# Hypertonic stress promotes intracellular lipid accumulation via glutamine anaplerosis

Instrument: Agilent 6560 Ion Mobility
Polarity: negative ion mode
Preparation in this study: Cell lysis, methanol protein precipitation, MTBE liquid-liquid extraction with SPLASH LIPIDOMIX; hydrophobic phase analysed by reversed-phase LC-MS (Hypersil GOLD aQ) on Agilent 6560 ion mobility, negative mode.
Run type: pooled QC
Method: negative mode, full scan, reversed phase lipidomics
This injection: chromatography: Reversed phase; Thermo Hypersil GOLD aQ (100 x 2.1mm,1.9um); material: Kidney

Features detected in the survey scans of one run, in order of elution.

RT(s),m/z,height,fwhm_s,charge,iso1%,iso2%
616,315.007,1.1e4,12,-,-,-
616,211.000,7.9e3,140,-,-,-
617,780.518,1.2e4,23,1,50,-
617,337.007,1.1e4,42,-,-,-
617,767.488,1.1e4,26,-,-,-
618,283.018,8.1e3,11,-,-,-
619,477.020,1.1e4,91,-,-,-
619,303.003,1.1e4,58,-,-,-
619,393.011,1.1e4,333,-,-,-
619,292.999,1.0e4,75,-,-,-
619,205.007,7.7e3,5,-,-,-
620,915.599,2.2e4,7,1,56,-
620,1191.770,1.7e4,7,1,74,-
620,519.023,1.3e4,194,-,-,-
620,321.008,1.3e4,104,-,-,-
620,843.520,1.2e4,17,1,61,-
620,443.014,1.0e4,10,-,-,-
621,359.004,1.3e4,195,-,-,-
621,267.000,1.1e4,36,-,-,-
621,305.007,1.0e4,25,-,-,-
621,407.011,1.0e4,89,-,-,-
621,270.999,9.5e3,25,-,-,-
623,204.991,1.6e4,321,-,-,-
623,487.019,1.3e4,277,-,-,-
623,451.015,1.3e4,41,-,-,-
623,389.010,1.2e4,147,-,-,-
623,467.016,1.1e4,326,-,-,-
623,635.029,8.9e3,6,-,-,-
624,538.492,1.0e4,11,-,-,-
624,797.517,8.8e3,15,-,-,-
625,309.001,1.7e4,276,-,-,-
625,431.013,1.2e4,71,-,-,-
625,495.020,1.2e4,330,-,-,-
625,485.018,1.1e4,324,-,-,-
625,633.033,1.0e4,69,-,-,-
625,219.004,1.0e4,77,-,-,-
625,187.000,1.0e4,243,-,-,-
625,837.049,9.1e3,242,-,-,-
626,236.998,1.4e4,334,-,-,-
626,254.988,1.2e4,34,-,-,-
